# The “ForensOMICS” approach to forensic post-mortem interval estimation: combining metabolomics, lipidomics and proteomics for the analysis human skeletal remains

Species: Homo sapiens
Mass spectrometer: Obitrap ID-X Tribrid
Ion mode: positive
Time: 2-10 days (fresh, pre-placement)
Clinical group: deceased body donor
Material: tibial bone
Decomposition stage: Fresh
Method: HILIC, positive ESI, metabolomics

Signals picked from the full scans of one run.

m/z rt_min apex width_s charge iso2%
299.1704 3.16 1.6e5 5 - -
204.1336 3.16 1.5e5 3 - -
336.1520 3.16 1.4e5 7 - -
430.2638 3.16 1.4e5 6 - -
359.2281 3.16 9.6e4 4 - -
211.1434 3.16 6.7e4 5 - -
239.1381 3.16 6.5e4 6 - -
269.1589 3.16 5.6e4 9 - -
125.1069 3.16 5.3e4 6 - -
302.1336 3.17 3.2e5 5 - -
403.2359 3.17 1.8e5 5 1 -
347.1917 3.17 1.3e5 3 - -
122.0959 3.17 9.8e4 11 - -
183.1122 3.17 9.0e4 4 - -
213.1703 3.17 7.8e4 4 - -
815.0740 3.17 6.4e4 4 - -
100.0753 3.17 5.9e4 6 - -
360.1870 3.17 5.3e4 3 - -
324.1155 3.18 2.3e5 5 - -
371.1921 3.18 6.4e4 3 - -
372.0748 3.18 4.9e4 3 - -
474.2896 3.19 1.1e5 6 2 -
270.1075 3.19 5.3e4 4 - -
373.1389 3.19 5.2e4 5 - -
292.2109 3.19 4.9e4 5 - -
902.6254 3.19 4.7e4 35 - -
385.2072 3.20 1.9e5 8 - -
407.1889 3.20 1.4e5 7 - -
128.0701 3.20 1.3e5 5 - -
518.3153 3.20 1.1e5 5 - -
540.3286 3.20 9.1e4 3 - -
612.4244 3.20 8.7e4 4 - -
496.3029 3.20 7.5e4 6 2 -
288.1544 3.20 7.3e4 14 - -
127.0497 3.20 6.9e4 4 - -
178.1220 3.20 6.8e4 7 - -
464.4295 3.20 6.3e4 2 - -
670.0875 3.20 5.3e4 4 - -
844.5835 3.20 4.7e4 13 - -
341.1800 3.21 2.2e5 6 - -
386.2382 3.21 9.6e4 7 - -
363.1619 3.22 2.0e5 6 1 -
380.1900 3.22 6.3e4 6 - -
386.2028 3.22 5.5e4 5 - -
328.1492 3.23 1.6e5 5 - -
432.1519 3.23 7.8e4 5 - -
169.0326 3.24 1.8e5 4 - -
128.1429 3.24 1.8e5 5 - -
265.1150 3.24 1.7e5 5 - -
350.1314 3.24 1.3e5 4 - -
245.1850 3.24 7.2e4 4 - -
295.1754 3.24 6.1e4 4 - -
562.3411 3.24 6.0e4 7 - -
147.0507 3.24 5.4e4 3 - -
350.1678 3.24 5.0e4 5 - -
406.2053 3.24 4.7e4 6 - -
153.0653 3.25 1.1e5 4 - -
112.0752 3.26 4.9e4 6 - -
154.0493 3.26 4.7e4 5 - -
228.1335 3.27 2.4e5 5 - -
211.1070 3.27 2.2e5 5 - -
252.0737 3.27 1.7e5 5 1 -
140.0701 3.27 1.0e5 5 - -
564.2645 3.27 8.1e4 4 - -
115.1225 3.27 8.0e4 4 - -
463.2267 3.27 7.5e4 3 - -
272.1708 3.27 6.4e4 5 - -
286.1865 3.27 6.3e4 4 - -
606.3681 3.27 5.8e4 10 - -
625.7264 3.27 5.8e4 13 - -
584.3550 3.27 5.7e4 7 - -
414.1741 3.27 5.3e4 4 - -
569.0673 3.27 5.1e4 4 - -
449.2112 3.28 2.9e5 3 1 -
196.1074 3.28 9.5e4 5 - -
520.2365 3.28 7.4e4 4 - -
160.0962 3.28 6.8e4 12 - -
556.4402 3.28 5.4e4 8 - -
314.1800 3.29 3.4e5 5 1 -
338.1313 3.29 2.8e5 5 1 -
316.1493 3.29 2.7e5 5 1 -
259.1756 3.29 2.2e5 5 - -
179.1302 3.29 1.2e5 4 - -
498.2548 3.29 6.5e4 6 - -
414.1977 3.29 4.7e4 11 - -
342.2116 3.29 1.5e5 6 - -
436.1795 3.29 9.8e4 4 - -
308.1573 3.29 6.7e4 4 - -
366.1655 3.29 6.3e4 5 - -
183.1598 3.30 9.1e4 4 - -
131.0811 3.30 4.8e4 4 - -
243.1808 3.30 4.7e4 4 - -
224.1000 3.31 8.2e4 5 - -
226.1179 3.31 4.9e4 4 - -
248.0998 3.32 5.6e4 4 - -
282.1437 3.32 5.0e4 5 - -
122.0960 3.32 4.6e4 5 - -
813.5702 3.33 3.1e5 12 - -
579.9261 3.33 2.8e5 32 - -
705.0098 3.33 1.2e5 6 - -
321.1524 3.33 1.1e5 5 - -
524.7073 3.33 9.5e4 3 - -
240.2314 3.33 8.8e4 5 - -
612.5024 3.33 8.6e4 7 - -
306.1437 3.33 8.6e4 5 - -
468.3883 3.33 7.9e4 22 - -
568.4764 3.33 7.0e4 23 - -
480.4246 3.33 6.6e4 11 - -
512.4141 3.33 6.5e4 34 - -
305.1561 3.33 6.5e4 3 - -
198.1230 3.33 6.2e4 4 - -
887.6064 3.33 6.0e4 4 - -
357.2237 3.33 6.0e4 6 - -
328.1258 3.33 6.0e4 5 - -
729.5896 3.33 5.8e4 10 - -
270.1538 3.33 5.7e4 5 - -
708.5094 3.33 5.5e4 11 - -
866.0955 3.33 5.4e4 32 - -
311.1804 3.33 5.2e4 5 - -
628.3815 3.33 5.1e4 9 - -
483.4072 3.33 5.0e4 10 - -
685.5633 3.33 5.0e4 23 - -
804.4869 3.33 4.8e4 33 - -
393.2096 3.33 4.6e4 18 - -
735.0204 3.34 5.1e4 14 - -
156.1126 3.35 8.0e4 5 - -
146.1170 3.36 1.8e5 5 - -
151.0609 3.36 6.9e4 4 - -
251.1843 3.36 6.0e4 33 - -
148.1115 3.36 5.5e4 5 - -
142.1221 3.37 1.3e5 5 - -
593.0864 3.37 8.3e4 13 - -
254.1589 3.39 1.7e5 5 - -
397.2073 3.39 1.7e5 6 1 -
455.2604 3.39 1.5e5 3 - -
185.0914 3.39 8.1e4 6 - -
419.1894 3.39 6.1e4 6 - -
102.1273 3.40 2.1e5 4 - -
209.1012 3.40 1.4e5 6 - -
406.2051 3.40 5.4e4 7 - -
268.0893 3.42 5.2e4 5 - -
232.0863 3.42 5.0e4 5 - -
118.1217 3.43 2.4e5 3 - -
102.1272 3.43 2.4e5 2 - -
228.1334 3.43 1.8e5 4 - -
199.1798 3.43 1.6e5 129 - -
115.0860 3.43 1.4e5 4 - -
843.5804 3.43 1.1e5 13 2 -
250.1153 3.43 1.1e5 5 - -
993.7458 3.43 8.6e4 29 - -
458.2596 3.43 8.6e4 4 - -
384.2237 3.43 8.3e4 6 - -
773.6155 3.43 7.7e4 5 - -
373.2076 3.43 7.3e4 5 - -
137.1068 3.43 7.2e4 4 - -
651.1194 3.43 6.7e4 9 - -
924.1365 3.43 6.6e4 21 - -
211.1068 3.43 6.5e4 4 - -
797.9964 3.43 6.3e4 3 - -
240.1333 3.43 6.0e4 6 - -
496.4195 3.43 5.7e4 34 - -
479.3083 3.43 5.6e4 10 - -
716.4338 3.43 5.4e4 5 - -
965.7143 3.43 5.4e4 6 - -
426.2335 3.43 5.4e4 4 - -
800.5581 3.43 5.3e4 23 - -
138.0656 3.43 5.3e4 3 - -
408.3676 3.43 5.1e4 13 - -
600.4298 3.43 5.0e4 7 - -
103.9551 3.43 4.9e4 22 - -
163.0958 3.43 4.8e4 5 - -
227.1745 3.43 4.7e4 16 - -
274.2730 3.43 4.7e4 18 - -
340.1856 3.43 4.6e4 11 - -
505.8897 3.44 2.3e5 16 - -
272.1595 3.44 2.3e5 5 - -
734.5190 3.44 1.9e5 5 - -
231.1694 3.44 1.7e5 5 - -
144.1013 3.44 1.3e5 4 - -
534.3852 3.44 1.1e5 3 - -
749.0356 3.44 1.1e5 3 - -
621.7684 3.44 1.1e5 8 3 -
771.0487 3.44 1.0e5 22 - -
538.0091 3.44 9.6e4 4 - -
744.5807 3.44 8.9e4 22 - -
570.4557 3.44 8.8e4 6 - -
793.0613 3.44 8.1e4 6 - -
614.4816 3.44 6.6e4 6 - -
583.7428 3.44 6.5e4 6 - -
877.6620 3.44 6.5e4 13 - -
506.3914 3.44 5.9e4 23 - -
266.1106 3.44 5.9e4 3 - -
469.8613 3.44 5.8e4 5 - -
640.4018 3.44 5.2e4 9 - -
127.1224 3.44 4.8e4 5 - -
294.1414 3.45 1.4e5 6 - -
131.0809 3.45 7.8e4 6 - -
139.0860 3.46 7.9e4 6 - -
167.0808 3.47 1.0e5 6 - -
184.1073 3.47 9.9e4 6 - -
309.0810 3.47 8.2e4 6 - -
255.1329 3.47 6.3e4 6 - -
377.3257 3.47 5.5e4 23 - -
350.1314 3.47 4.8e4 8 - -
210.0841 3.48 3.3e5 5 - -
130.0493 3.48 2.6e5 6 - -
247.1068 3.48 1.0e5 6 - -
251.0800 3.48 9.9e4 3 - -
153.0628 3.48 6.2e4 5 - -
246.9765 3.48 5.1e4 5 - -
551.2100 3.48 5.1e4 3 - -
102.0545 3.49 2.9e5 5 - -
229.0982 3.49 2.0e5 3 - -
248.0908 3.49 1.9e5 6 1 -
213.1226 3.49 1.8e5 11 - -
299.1703 3.49 1.4e5 4 - -
321.1523 3.49 1.4e5 5 - -
453.3425 3.49 1.2e5 6 - -
328.1492 3.49 1.1e5 8 - -
114.0544 3.49 9.0e4 6 - -
572.9317 3.49 7.9e4 4 - -
303.0731 3.49 7.6e4 5 - -
486.2336 3.49 7.6e4 5 - -
128.0701 3.49 7.3e4 5 - -
129.0653 3.49 6.5e4 5 - -
171.0758 3.49 6.4e4 6 - -
121.0391 3.49 5.7e4 5 - -
655.8788 3.49 4.8e4 5 - -
227.1018 3.50 2.8e5 4 - -
282.1438 3.50 2.1e5 4 1 -
528.3123 3.50 1.1e5 5 - -
360.1869 3.50 9.6e4 4 - -
843.5802 3.50 8.2e4 8 - -
357.2237 3.50 6.6e4 5 - -
568.3981 3.51 8.3e4 5 - -
651.4538 3.51 6.8e4 4 - -
527.9028 3.52 2.8e5 31 - -
116.1177 3.52 2.4e5 4 - -
557.9130 3.52 2.4e5 9 2 -
594.4433 3.52 2.0e5 15 - -
778.0434 3.52 1.7e5 9 1 -
792.5602 3.52 1.7e5 8 - -
276.1696 3.52 1.4e5 4 - -
592.4176 3.52 1.3e5 10 3 -
879.6093 3.52 1.2e5 6 1 -
621.3909 3.52 1.2e5 9 - -
640.5340 3.52 1.2e5 8 - -
836.5860 3.52 1.2e5 4 - -
814.5734 3.52 1.1e5 8 - -
920.6845 3.52 1.1e5 8 1 -
347.1917 3.52 1.1e5 5 - -
822.0694 3.52 9.1e4 16 2 -
539.0479 3.52 8.9e4 8 - -
278.1124 3.52 8.8e4 3 - -
511.3257 3.52 8.2e4 4 - -
199.1070 3.52 8.2e4 5 - -
964.7106 3.52 8.1e4 8 - -
508.4556 3.52 7.8e4 8 - -
552.4817 3.52 7.4e4 32 - -
858.5989 3.52 7.2e4 6 - -
254.1490 3.52 6.9e4 5 - -
599.8797 3.52 6.7e4 9 - -
113.1068 3.52 6.5e4 3 - -
452.3936 3.52 6.4e4 8 - -
668.9814 3.52 6.0e4 5 - -
401.2611 3.52 5.9e4 6 - -
865.5932 3.52 5.5e4 7 - -
467.2999 3.52 5.4e4 9 - -
506.3587 3.52 5.2e4 5 - -
740.4611 3.52 5.2e4 5 - -
848.5118 3.52 5.2e4 6 - -
609.3853 3.52 5.1e4 24 - -
666.4669 3.52 5.0e4 11 - -
436.3986 3.52 4.9e4 6 - -
256.1283 3.53 3.1e5 7 1 -
704.5084 3.53 2.8e5 16 - -
756.0303 3.53 2.6e5 8 - -
770.5472 3.53 2.5e5 8 - -
535.9002 3.53 2.4e5 9 2 -
295.1367 3.53 2.4e5 9 1 -
860.6639 3.53 2.1e5 9 - -
578.0765 3.53 2.0e5 3 - -
799.5543 3.53 1.9e5 5 - -
687.4295 3.53 1.7e5 4 1 -
550.4172 3.53 1.7e5 9 - -
684.5597 3.53 1.5e5 8 - -
721.5045 3.53 1.5e5 4 - -
652.4095 3.53 1.4e5 8 1 -
300.2007 3.53 1.4e5 9 - -
902.1238 3.53 1.2e5 5 - -
616.9572 3.53 1.1e5 5 - -
905.6930 3.53 1.1e5 15 1 -
469.3596 3.53 1.1e5 2 2 -
660.9838 3.53 1.0e5 9 - -
578.4117 3.53 9.8e4 6 - -
394.3517 3.53 9.8e4 11 - -
273.1548 3.53 9.6e4 6 - -
314.1700 3.53 9.6e4 10 - -
521.3333 3.53 9.2e4 8 - -
727.0228 3.53 9.2e4 10 2 -
537.6744 3.53 8.8e4 10 - -
111.0912 3.53 8.6e4 17 - -
583.4078 3.53 8.3e4 6 - -
638.9708 3.53 8.2e4 8 - -
565.3588 3.53 8.1e4 14 - -
524.7070 3.53 8.0e4 8 - -
514.3887 3.53 7.7e4 9 - -
577.8664 3.53 7.5e4 4 - -
636.4442 3.53 7.0e4 15 3 -
709.9443 3.53 7.0e4 9 2 -
690.9942 3.53 6.7e4 4 - -
130.1616 3.53 6.6e4 5 - -
775.9831 3.53 6.5e4 5 - -
892.5381 3.53 6.5e4 5 - -
646.9681 3.53 6.5e4 4 - -
343.1605 3.53 6.1e4 3 - -
518.3157 3.53 6.0e4 8 - -
318.2125 3.53 5.5e4 5 - -
789.6101 3.53 5.3e4 4 - -
612.7590 3.53 5.1e4 8 - -
600.4663 3.53 5.0e4 8 - -
399.2229 3.53 4.8e4 6 - -
130.1626 3.53 4.8e4 5 - -
150.0578 3.53 4.7e4 6 - -
735.0204 3.53 4.7e4 8 - -
741.4646 3.53 4.6e4 6 - -
215.1382 3.55 2.2e5 5 1 -
138.0908 3.58 3.2e5 5 1 -
179.9695 3.58 5.9e4 3 - -
116.1065 3.59 2.0e5 4 - -
187.0570 3.59 1.2e5 5 - -
696.4352 3.59 8.3e4 14 - -
398.2027 3.59 7.1e4 5 - -
713.0075 3.59 5.9e4 9 - -
489.3133 3.59 5.7e4 10 - -
445.2873 3.60 7.3e4 3 - -
727.3278 3.60 7.2e4 4 1 -
584.3545 3.60 5.3e4 8 - -
248.1745 3.60 4.6e4 8 - -
237.0838 3.63 1.4e5 5 - -
215.1019 3.63 9.5e4 5 - -
229.1175 3.63 6.4e4 6 - -
223.1047 3.63 6.3e4 4 - -
420.1846 3.63 5.0e4 6 - -
350.1316 3.63 5.0e4 5 - -
456.2555 3.63 4.9e4 5 - -
213.1590 3.63 4.8e4 3 - -
281.1234 3.64 1.2e5 5 - -
395.1529 3.64 5.6e4 5 - -
251.0993 3.65 1.6e5 5 - -
226.0678 3.66 3.3e5 5 1 -
321.1523 3.66 3.0e5 5 1 -
349.1824 3.66 2.9e5 7 - -
290.1101 3.66 1.6e5 4 - -
322.1364 3.66 1.6e5 5 - -
524.3701 3.66 1.6e5 7 1 -
409.1829 3.66 1.5e5 5 - -
475.3242 3.66 1.3e5 5 1 -
299.1704 3.66 1.3e5 7 - -
664.4350 3.66 1.2e5 2 - -
357.2237 3.66 1.1e5 6 - -
392.1901 3.66 1.1e5 4 - -
708.4604 3.66 1.0e5 3 - -
177.9665 3.66 1.0e5 6 - -
774.4988 3.66 9.9e4 4 - -
236.1003 3.66 9.9e4 3 - -
321.1158 3.66 9.8e4 3 - -
620.4085 3.66 8.6e4 4 - -
686.4472 3.66 8.5e4 6 2 -
613.3386 3.66 7.6e4 5 - -
752.4861 3.66 7.4e4 4 2 -
738.4648 3.66 7.1e4 4 2 -
527.8425 3.66 6.7e4 10 - -
441.2964 3.66 6.5e4 4 - -
254.1117 3.66 6.5e4 12 - -
202.9617 3.66 6.2e4 7 - -
482.2639 3.66 6.1e4 6 - -
730.4736 3.66 6.0e4 4 2 -
672.4282 3.66 5.7e4 5 - -
487.3594 3.66 5.6e4 5 - -
296.1209 3.66 5.4e4 2 - -
827.0190 3.66 5.2e4 5 - -
997.6968 3.66 5.2e4 6 1 -
438.2379 3.66 5.2e4 7 - -
818.5248 3.66 5.0e4 5 - -
782.4913 3.66 4.9e4 4 - -
657.3647 3.66 4.8e4 7 - -
399.3073 3.66 4.8e4 7 - -
513.4106 3.66 4.8e4 7 - -
716.4524 3.66 4.8e4 3 2 -
600.2733 3.66 4.6e4 3 - -
215.1383 3.67 2.3e5 5 - -
186.0754 3.67 7.7e4 7 - -
513.8160 3.68 3.2e5 10 1 -
573.8481 3.68 2.6e5 10 1 -
642.4215 3.68 7.4e4 6 2 -
511.8217 3.68 7.2e4 12 - -
571.8527 3.68 5.5e4 9 - -
909.6451 3.68 4.8e4 7 - -
300.1543 3.69 1.5e5 6 - -
